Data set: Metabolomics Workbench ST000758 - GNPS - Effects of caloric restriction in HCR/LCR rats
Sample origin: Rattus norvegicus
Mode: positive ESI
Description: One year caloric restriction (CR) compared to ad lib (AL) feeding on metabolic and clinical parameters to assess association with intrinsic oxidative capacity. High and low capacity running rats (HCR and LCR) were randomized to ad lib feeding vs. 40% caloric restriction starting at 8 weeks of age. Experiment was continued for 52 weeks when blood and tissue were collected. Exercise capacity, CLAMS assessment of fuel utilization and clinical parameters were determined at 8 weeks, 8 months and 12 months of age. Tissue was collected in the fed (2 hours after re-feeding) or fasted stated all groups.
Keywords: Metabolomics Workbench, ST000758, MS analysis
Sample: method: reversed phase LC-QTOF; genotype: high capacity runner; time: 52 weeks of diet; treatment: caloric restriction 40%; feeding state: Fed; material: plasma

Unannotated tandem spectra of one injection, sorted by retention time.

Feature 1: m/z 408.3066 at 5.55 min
m/z (Th): 149.0231; 167.0342; 279.1606; 391.2845
Intensity: 100; 16; 10; 48

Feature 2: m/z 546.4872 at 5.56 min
m/z (Th): 100.1123; 145.1057; 257.2331; 313.2849; 367.3372; 369.3505; 370.3548; 371.3564; 385.3432; 449.3789; 529.3834; 529.4183; 529.4418; 546.4868
Intensity: 61; 15; 12; 23; 89; 74; 69; 89; 89; 12; 13; 25; 34; 100

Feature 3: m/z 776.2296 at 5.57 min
m/z (Th): 223.0639; 266.9984; 281.0501; 297.0822; 341.0182; 355.0686; 371.0988; 429.0884; 445.1191; 503.1070; 519.1363; 717.4401; 741.1919; 776.2297
Intensity: 5; 5; 12; 6; 10; 36; 39; 17; 24; 12; 5; 5; 16; 100

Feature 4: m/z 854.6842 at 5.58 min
m/z (Th): 149.0235; 184.0726; 391.2856; 429.3560; 429.3746; 447.3452; 577.5156; 836.6086
Intensity: 9; 17; 45; 4; 7; 15; 5; 100

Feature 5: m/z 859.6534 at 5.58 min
m/z (Th): 184.0733; 413.2659; 469.3105; 469.3373; 469.3778; 841.5567; 841.6487; 859.6575
Intensity: 9; 53; 4; 11; 6; 5; 5; 100

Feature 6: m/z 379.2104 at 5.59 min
m/z (Th): 55.0558; 57.0707; 101.0566; 149.0224; 149.0379; 172.9505; 196.9405; 214.9566; 232.9617; 258.9730; 274.9741; 275.0084
Intensity: 10; 5; 30; 36; 6; 12; 19; 100; 28; 7; 30; 49

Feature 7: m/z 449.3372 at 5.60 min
m/z (Th): 59.0626; 149.0208; 431.3883
Intensity: 100; 5; 10

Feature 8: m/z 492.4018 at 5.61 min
m/z (Th): 102.1275; 307.1068; 341.1835; 363.1732; 419.2359; 475.3016; 492.3978
Intensity: 77; 33; 8; 55; 25; 100; 40

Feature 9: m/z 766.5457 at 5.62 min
m/z (Th): 184.0730; 293.2078; 367.3311; 369.3527; 383.3305; 493.3167; 605.4745; 713.4967; 731.5114; 731.5441; 748.5239; 749.4043; 749.5312; 766.5378
Intensity: 10; 4; 3; 15; 29; 8; 5; 2; 5; 3; 3; 2; 16; 100

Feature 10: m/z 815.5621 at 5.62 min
m/z (Th): 184.0730; 219.1735; 233.1889; 362.1763; 369.3446; 517.2968; 580.3348; 779.5661; 783.5598; 797.5732; 797.6041; 797.6368; 798.5615; 815.5587
Intensity: 6; 13; 5; 1; 2; 1; 2; 1; 3; 2; 2; 5; 4; 100

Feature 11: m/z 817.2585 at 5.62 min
m/z (Th): 179.1065; 184.0737; 219.1721; 369.3531; 582.3539; 632.3124; 688.3900; 730.5396; 798.6046; 799.6046; 799.6346; 800.5161; 800.5580; 817.2652
Intensity: 25; 51; 68; 9; 11; 12; 26; 100; 22; 57; 21; 57; 29; 42

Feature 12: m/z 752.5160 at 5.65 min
m/z (Th): 146.9815; 367.3359; 383.3311; 384.3371; 547.4738; 555.5133; 569.4562; 573.5237; 681.5366; 693.4449; 699.5279; 717.5401; 735.5674; 752.5140
Intensity: 2; 3; 14; 1; 4; 1; 12; 5; 2; 14; 2; 5; 5; 100

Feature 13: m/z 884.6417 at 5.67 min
m/z (Th): 100.1145; 184.0724; 808.5857; 826.6008; 832.6240; 884.6393
Intensity: 5; 10; 82; 78; 4; 100

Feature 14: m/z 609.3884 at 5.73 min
m/z (Th): 59.0629; 314.2825; 317.1137; 369.3673; 383.3297; 384.3346; 439.2050; 507.2715; 574.4952; 592.4478; 592.5159; 607.3710; 607.5328; 609.3809
Intensity: 11; 1; 2; 1; 6; 15; 2; 4; 1; 10; 1; 1; 1; 100

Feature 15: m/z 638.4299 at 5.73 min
m/z (Th): 88.1128; 453.1247; 509.1827; 565.2438; 621.3042; 638.4344
Intensity: 7; 6; 20; 14; 100; 33

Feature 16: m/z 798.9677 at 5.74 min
m/z (Th): 149.0230; 167.0326; 184.0729; 279.1585; 369.3504; 391.2843; 408.3109; 429.3734; 507.3613; 740.5507; 763.5597; 780.5581; 780.5921; 781.5969
Intensity: 24; 7; 17; 13; 10; 100; 5; 5; 4; 5; 5; 38; 9; 6

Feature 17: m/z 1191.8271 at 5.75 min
m/z (Th): 219.1739; 784.5202; 801.5464; 1191.8262
Intensity: 21; 11; 100; 6

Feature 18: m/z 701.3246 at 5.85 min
m/z (Th): 184.0729; 383.3297; 383.3456; 385.3363; 415.3297; 416.3399; 666.5236; 684.4353; 684.4833; 684.5313; 695.5571
Intensity: 100; 6; 6; 10; 13; 13; 35; 24; 28; 12; 4

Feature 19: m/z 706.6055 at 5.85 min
m/z (Th): 184.0733; 185.0764; 186.0777; 187.0810; 688.5712
Intensity: 100; 42; 32; 5; 6

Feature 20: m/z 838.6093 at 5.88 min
m/z (Th): 184.0729; 780.5518; 820.6172; 838.6132
Intensity: 14; 100; 12; 42

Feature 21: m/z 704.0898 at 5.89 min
m/z (Th): 124.9999; 184.0733
Intensity: 5; 100

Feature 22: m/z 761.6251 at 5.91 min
m/z (Th): 184.0725; 703.5709
Intensity: 25; 100

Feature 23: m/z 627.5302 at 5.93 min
m/z (Th): 203.1783; 262.2209; 269.2213; 313.2777; 314.2780; 335.2499; 336.2655; 341.3044; 369.3455; 370.3533; 574.4869; 592.4983; 610.4483; 627.5305
Intensity: 1; 2; 1; 2; 1; 2; 2; 8; 1; 2; 11; 10; 1; 100

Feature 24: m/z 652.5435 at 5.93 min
m/z (Th): 161.1280; 261.2208; 335.2562; 339.2877; 367.3387; 369.3508; 385.3397; 599.4941; 617.5099; 652.5415
Intensity: 4; 10; 18; 28; 5; 15; 5; 23; 100; 13

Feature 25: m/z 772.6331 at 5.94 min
m/z (Th): 184.0725; 235.1654; 333.2057; 367.3368; 369.3495; 601.4603; 701.5419; 719.5528; 737.5640; 744.5497; 745.5555; 746.5388
Intensity: 71; 4; 8; 7; 100; 8; 6; 25; 6; 93; 89; 5

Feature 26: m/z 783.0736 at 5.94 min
m/z (Th): 124.9994; 184.0727; 185.0760
Intensity: 4; 100; 5

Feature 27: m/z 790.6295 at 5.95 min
m/z (Th): 184.0723; 369.3517; 607.4690; 703.5733; 731.4669; 756.5396; 757.5524; 780.5452; 781.5565; 782.5639; 783.5691
Intensity: 50; 7; 6; 13; 8; 4; 5; 16; 14; 100; 17

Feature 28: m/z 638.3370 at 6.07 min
m/z (Th): 453.1215; 509.1822; 565.2473; 621.3055; 638.3353
Intensity: 5; 20; 14; 100; 22

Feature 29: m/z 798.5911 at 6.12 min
m/z (Th): 149.0226; 167.0329; 184.0721; 279.1584; 369.3522; 391.2825; 408.3105; 639.5663; 738.5580; 763.5606; 780.5500; 780.6092; 781.5549; 781.5933
Intensity: 19; 6; 25; 7; 27; 100; 4; 7; 33; 5; 47; 5; 6; 5

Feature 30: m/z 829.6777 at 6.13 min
m/z (Th): 184.0728; 624.5056; 645.4863; 646.4852; 769.4724; 770.4771; 771.5704; 811.5988
Intensity: 12; 8; 10; 80; 7; 100; 7; 4

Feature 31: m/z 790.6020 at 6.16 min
m/z (Th): 184.0727; 369.3513; 404.3868; 732.5507
Intensity: 35; 38; 14; 100

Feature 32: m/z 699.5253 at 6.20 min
m/z (Th): 119.0858; 120.0885; 682.4716
Intensity: 15; 4; 100

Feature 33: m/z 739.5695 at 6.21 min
m/z (Th): 184.0737; 367.3360; 368.3377; 556.5028; 680.4965; 739.5671
Intensity: 1; 2; 3; 16; 26; 100

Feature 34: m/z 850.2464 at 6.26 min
m/z (Th): 184.0731; 281.0507; 297.0816; 341.0180; 355.0678; 371.1006; 429.0879; 445.1184; 503.1048; 519.1325; 577.1228; 758.5693; 815.2095; 850.2479
Intensity: 4; 8; 4; 9; 39; 29; 15; 18; 6; 3; 4; 8; 18; 100

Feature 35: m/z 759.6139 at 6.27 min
m/z (Th): 86.0982; 125.0004; 184.0733; 184.8504; 184.9621; 185.0756; 496.3389; 497.3415; 757.1347
Intensity: 4; 11; 100; 5; 8; 38; 5; 6; 28

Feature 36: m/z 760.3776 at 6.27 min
m/z (Th): 125.0001; 184.0734; 185.0762; 186.0782; 758.1318
Intensity: 7; 100; 53; 27; 11

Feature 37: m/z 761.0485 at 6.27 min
m/z (Th): 125.0002; 184.0736; 185.0766; 186.0778; 758.1224
Intensity: 5; 100; 39; 17; 5

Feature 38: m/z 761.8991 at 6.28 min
m/z (Th): 184.0736; 185.0767; 186.0779; 187.0805; 759.1306
Intensity: 100; 51; 39; 6; 6

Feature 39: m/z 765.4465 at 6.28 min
m/z (Th): 579.5309; 580.5366
Intensity: 34; 100

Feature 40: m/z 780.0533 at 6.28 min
m/z (Th): 184.0732; 185.0758; 597.4829; 721.4767; 758.5676; 759.5696; 760.5741
Intensity: 53; 6; 7; 10; 85; 100; 43

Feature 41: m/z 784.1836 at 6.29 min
m/z (Th): 184.0736; 185.0762
Intensity: 100; 16

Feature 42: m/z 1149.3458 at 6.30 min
m/z (Th): 184.0734; 758.5685; 759.5705; 780.5484; 781.5524; 782.5669; 783.5696; 1149.3357
Intensity: 8; 100; 17; 6; 6; 47; 5; 9

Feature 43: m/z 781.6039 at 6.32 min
m/z (Th): 146.9811; 184.0726; 185.0767; 576.5020; 579.5324; 597.4857; 598.4866; 721.4767; 722.4795; 745.4711; 758.5683; 759.5681; 760.5747; 761.5801
Intensity: 10; 87; 5; 19; 8; 14; 73; 11; 100; 6; 41; 48; 47; 16

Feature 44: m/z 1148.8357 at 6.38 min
m/z (Th): 184.0723; 746.5671; 758.5657; 759.5688; 780.5485; 781.5543; 784.5836; 785.5868; 1148.8392
Intensity: 5; 7; 100; 17; 14; 8; 10; 5; 22

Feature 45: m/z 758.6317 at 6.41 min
m/z (Th): 124.9999; 184.0732; 496.3386; 756.1354
Intensity: 7; 100; 5; 17

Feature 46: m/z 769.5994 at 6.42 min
m/z (Th): 579.5323; 580.5374; 752.5494
Intensity: 12; 100; 9

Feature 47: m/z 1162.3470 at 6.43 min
m/z (Th): 184.0733; 746.5687; 747.5731; 758.5654; 759.5667; 780.5452; 781.5483; 782.5720; 784.5833; 785.5861; 786.5955; 807.5756; 808.5814; 1162.3422
Intensity: 13; 24; 12; 83; 38; 27; 17; 27; 100; 52; 13; 19; 24; 85

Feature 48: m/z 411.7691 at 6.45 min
m/z (Th): 319.1928; 321.2101; 337.2008; 339.2149; 345.2106; 411.7682
Intensity: 100; 24; 21; 7; 23; 41

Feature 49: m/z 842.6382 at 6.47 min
m/z (Th): 184.0727; 784.5817; 842.6339
Intensity: 11; 100; 31

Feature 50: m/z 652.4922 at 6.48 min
m/z (Th): 147.1180; 175.1472; 247.2349; 267.1221; 337.2792; 369.3500; 617.5167; 635.4575; 652.4940
Intensity: 4; 5; 5; 4; 4; 100; 21; 10; 39

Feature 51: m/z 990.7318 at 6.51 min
m/z (Th): 619.4602; 637.4788; 784.5792; 789.5522; 806.5722; 813.5676; 865.6224; 901.6801; 919.6833; 937.6453; 937.6932; 972.7310; 973.6893; 990.7207
Intensity: 3; 3; 4; 5; 3; 4; 4; 4; 32; 4; 23; 3; 3; 100

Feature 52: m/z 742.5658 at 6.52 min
m/z (Th): 184.0730; 369.3492; 601.5178; 627.5377; 707.5281; 731.6074; 742.5700
Intensity: 17; 2; 13; 1; 1; 1; 100

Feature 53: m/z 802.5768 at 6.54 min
m/z (Th): 184.0727; 219.1726; 369.3501; 370.3524; 613.5345; 744.5851; 749.5283; 767.5407; 767.5828; 772.5779; 784.5807; 785.5821; 797.5928; 802.5858
Intensity: 7; 2; 26; 2; 2; 4; 2; 2; 2; 3; 10; 7; 2; 100

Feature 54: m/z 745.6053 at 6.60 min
m/z (Th): 184.0735; 185.0763; 219.1752; 478.3300; 734.5662
Intensity: 100; 15; 5; 7; 52

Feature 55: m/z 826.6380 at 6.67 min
m/z (Th): 184.0727; 766.5905; 768.5845; 808.5820
Intensity: 15; 19; 100; 11

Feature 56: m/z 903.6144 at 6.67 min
m/z (Th): 219.1727; 519.1967; 524.2781; 534.2898; 535.2821; 575.2606; 630.3109; 631.3196; 687.3864; 817.5402; 843.5752; 859.5918; 861.5887; 903.6147
Intensity: 74; 14; 48; 12; 14; 21; 13; 48; 15; 21; 100; 23; 16; 94

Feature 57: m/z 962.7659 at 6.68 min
m/z (Th): 493.3920; 505.3569; 545.3895; 615.4982; 627.4608; 760.5860; 785.5864; 827.6281; 858.5628; 909.7208; 927.7202; 927.7559; 944.7487; 945.7310
Intensity: 37; 24; 29; 66; 37; 26; 34; 48; 31; 100; 55; 23; 26; 26

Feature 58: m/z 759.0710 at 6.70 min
m/z (Th): 184.0732; 185.0763
Intensity: 100; 7

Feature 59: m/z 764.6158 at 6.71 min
m/z (Th): 184.0733; 185.0761; 186.0777; 187.0804; 369.3502; 579.5327; 760.5821; 761.5865
Intensity: 74; 33; 33; 8; 7; 100; 12; 6

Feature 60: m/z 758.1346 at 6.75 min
m/z (Th): 184.0730; 369.3538; 370.3526
Intensity: 100; 8; 11

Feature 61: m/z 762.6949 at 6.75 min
m/z (Th): 184.0730; 185.0760; 186.0774; 760.1381
Intensity: 100; 48; 22; 10

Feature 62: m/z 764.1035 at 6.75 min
m/z (Th): 184.0727; 185.0756; 186.0768; 579.5316; 749.5916; 760.5789; 761.1307; 761.5783; 762.5938
Intensity: 100; 36; 28; 23; 5; 12; 4; 8; 8

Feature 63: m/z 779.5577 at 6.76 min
m/z (Th): 184.0730; 369.3535; 370.3513; 478.3274; 504.3459; 577.5107; 638.4312; 651.4369; 666.2869; 726.5539; 739.4529; 760.5801; 763.5878; 779.5557
Intensity: 3; 4; 3; 7; 11; 5; 3; 3; 2; 2; 2; 7; 2; 100

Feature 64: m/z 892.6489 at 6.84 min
m/z (Th): 184.0731; 391.2823; 834.5975; 874.6665; 892.6592
Intensity: 12; 8; 100; 13; 53

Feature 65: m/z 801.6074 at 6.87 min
m/z (Th): 184.0730; 369.3528; 370.3563; 524.3788; 603.5285; 774.6131; 775.5984; 784.5812; 786.6006; 787.6024; 792.6064; 798.5961; 799.6046; 801.6083
Intensity: 29; 5; 5; 5; 7; 5; 6; 4; 53; 11; 21; 6; 9; 100

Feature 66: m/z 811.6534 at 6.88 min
m/z (Th): 124.9997; 184.0730; 184.9618; 185.0756; 525.3725; 808.9978
Intensity: 8; 100; 6; 41; 5; 24

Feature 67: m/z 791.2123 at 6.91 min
m/z (Th): 184.0726; 185.0753; 186.0787; 187.0809; 188.0820; 776.6124; 777.6155; 778.6225; 778.6605; 786.6062; 787.5999; 788.6008; 788.6351; 789.5890
Intensity: 100; 37; 46; 17; 5; 6; 15; 4; 5; 11; 18; 22; 8; 11

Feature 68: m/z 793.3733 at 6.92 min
m/z (Th): 184.0724; 370.3593; 604.5355; 607.5626; 608.5682; 610.5452; 652.5347; 734.5305; 758.5641; 759.5754; 782.5645; 782.6165; 783.5881; 786.5974
Intensity: 100; 35; 35; 20; 18; 20; 35; 26; 80; 15; 80; 15; 24; 86

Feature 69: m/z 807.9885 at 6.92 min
m/z (Th): 184.0734; 185.0763; 786.5980; 787.6008; 788.6047
Intensity: 43; 4; 98; 100; 27

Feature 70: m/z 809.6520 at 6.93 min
m/z (Th): 184.0731; 604.5343; 625.5121; 626.5135; 749.5062; 750.5090; 786.5960; 787.5970; 788.6028; 789.6025; 809.6419
Intensity: 33; 2; 1; 7; 1; 9; 5; 3; 3; 2; 100

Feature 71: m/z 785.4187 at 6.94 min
m/z (Th): 184.0726; 185.0764; 369.3503; 370.3562; 381.1901; 750.5364; 760.5838; 783.5639
Intensity: 100; 11; 30; 28; 5; 8; 6; 6

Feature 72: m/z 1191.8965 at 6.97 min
m/z (Th): 184.0733; 786.5985; 787.6012; 788.6103; 808.5798; 809.5833; 810.5970; 811.6015; 812.6055; 1191.8884
Intensity: 8; 100; 56; 8; 7; 10; 45; 24; 7; 24

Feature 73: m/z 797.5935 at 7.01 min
m/z (Th): 184.0731; 625.5187; 749.5060; 786.5997; 787.5999; 788.6071; 789.6130
Intensity: 100; 7; 9; 78; 8; 6; 6

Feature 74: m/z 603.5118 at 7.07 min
m/z (Th): 59.0623; 175.1524; 235.0907; 259.2319; 369.3506; 370.3416; 370.3589; 398.3708; 474.3138; 586.4081; 586.4286; 586.4459; 586.4969; 603.5073
Intensity: 28; 2; 9; 2; 40; 5; 7; 4; 3; 2; 2; 4; 3; 100

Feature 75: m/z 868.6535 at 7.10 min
m/z (Th): 184.0731; 369.3518; 810.5959; 850.6671; 868.6522
Intensity: 13; 4; 82; 28; 100

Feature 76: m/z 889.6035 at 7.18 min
m/z (Th): 219.1743; 307.1150; 362.1723; 363.1742; 524.2726; 525.2919; 564.3456; 581.3513; 686.3774; 742.4378; 743.4520; 799.5103; 802.6144; 889.6083
Intensity: 48; 5; 9; 6; 6; 6; 7; 8; 22; 15; 17; 89; 5; 100

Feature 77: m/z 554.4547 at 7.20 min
m/z (Th): 264.2682; 265.2719; 266.2748; 283.2817; 369.3509; 518.5187; 536.5297
Intensity: 25; 39; 20; 6; 4; 11; 100

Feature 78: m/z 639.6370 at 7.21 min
m/z (Th): 88.1136; 264.2683; 369.3508; 370.3524; 453.1368; 510.1886; 510.2836; 534.5238; 552.5413; 566.2487; 566.3489; 622.3117; 622.4141; 639.6370
Intensity: 32; 6; 13; 6; 6; 12; 11; 26; 13; 6; 9; 46; 8; 100

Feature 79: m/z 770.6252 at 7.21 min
m/z (Th): 184.0727; 317.2110; 335.2217; 369.3510; 603.4756; 685.5519; 703.5635; 762.5955
Intensity: 11; 4; 8; 100; 4; 6; 9; 8

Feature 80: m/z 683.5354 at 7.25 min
m/z (Th): 315.1916; 369.3500; 381.3175; 383.3301; 648.4918; 665.5451; 666.5261; 683.5391
Intensity: 4; 25; 6; 93; 5; 4; 4; 100

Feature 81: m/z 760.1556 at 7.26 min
m/z (Th): 184.0733; 185.0760
Intensity: 100; 5

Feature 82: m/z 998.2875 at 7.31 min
m/z (Th): 184.0746; 281.0505; 297.0769; 341.0188; 355.0688; 359.0314; 371.1003; 429.0880; 445.1188; 503.1043; 944.7307; 945.7017; 963.2415; 998.2833
Intensity: 3; 5; 2; 4; 16; 1; 19; 14; 12; 7; 1; 3; 12; 100

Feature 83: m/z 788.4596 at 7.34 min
m/z (Th): 124.9998; 184.0731; 524.3682; 786.0807
Intensity: 6; 100; 6; 21

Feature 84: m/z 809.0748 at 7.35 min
m/z (Th): 184.0737; 369.3596; 579.5273; 580.5350; 625.5704; 720.5576; 721.5617; 748.5519; 749.5443; 749.5742; 784.5699; 784.5978; 788.6096; 789.6125
Intensity: 100; 22; 27; 90; 70; 22; 58; 24; 41; 48; 29; 24; 46; 62

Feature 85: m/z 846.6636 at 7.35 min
m/z (Th): 184.0732; 788.6143; 846.6524
Intensity: 11; 100; 47

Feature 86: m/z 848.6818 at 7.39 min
m/z (Th): 184.0730; 575.5010; 577.5191; 761.5778; 789.6204; 790.6266; 795.6247; 830.6636; 831.5903
Intensity: 100; 5; 6; 15; 12; 80; 4; 5; 6

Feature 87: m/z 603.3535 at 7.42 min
m/z (Th): 88.1114; 135.1116; 175.0938; 219.2058; 233.2269; 235.1301; 369.3485; 370.3586; 384.3662; 543.4318; 543.4545; 561.4567; 585.4908; 586.4320
Intensity: 24; 11; 7; 7; 7; 15; 100; 69; 9; 20; 9; 8; 12; 9

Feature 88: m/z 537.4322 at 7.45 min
m/z (Th): 95.0900; 177.1613; 257.2212; 259.2431; 281.0477; 281.2852; 282.2779; 299.3034; 342.0269; 367.3621; 369.3533; 370.3510; 520.1550; 537.4402
Intensity: 4; 6; 7; 4; 8; 4; 9; 5; 10; 5; 86; 10; 6; 100

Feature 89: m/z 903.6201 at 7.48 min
m/z (Th): 184.0715; 219.1751; 362.1709; 632.3239; 799.5103; 802.6362; 815.6319; 816.6397; 843.5281; 849.7195; 850.6959; 868.6926; 868.7164; 886.7187
Intensity: 4; 14; 6; 5; 28; 7; 6; 38; 6; 6; 100; 8; 7; 5

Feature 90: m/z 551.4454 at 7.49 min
m/z (Th): 147.1140; 183.1009; 369.3527
Intensity: 5; 11; 100

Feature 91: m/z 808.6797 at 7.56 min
m/z (Th): 88.1127; 184.0725; 262.2516; 264.2671; 369.3500; 575.5063; 577.5154; 610.5873; 625.5169; 628.5991; 749.5032; 773.6234; 790.6511; 791.5986
Intensity: 12; 20; 14; 8; 13; 6; 7; 11; 22; 40; 27; 14; 100; 9
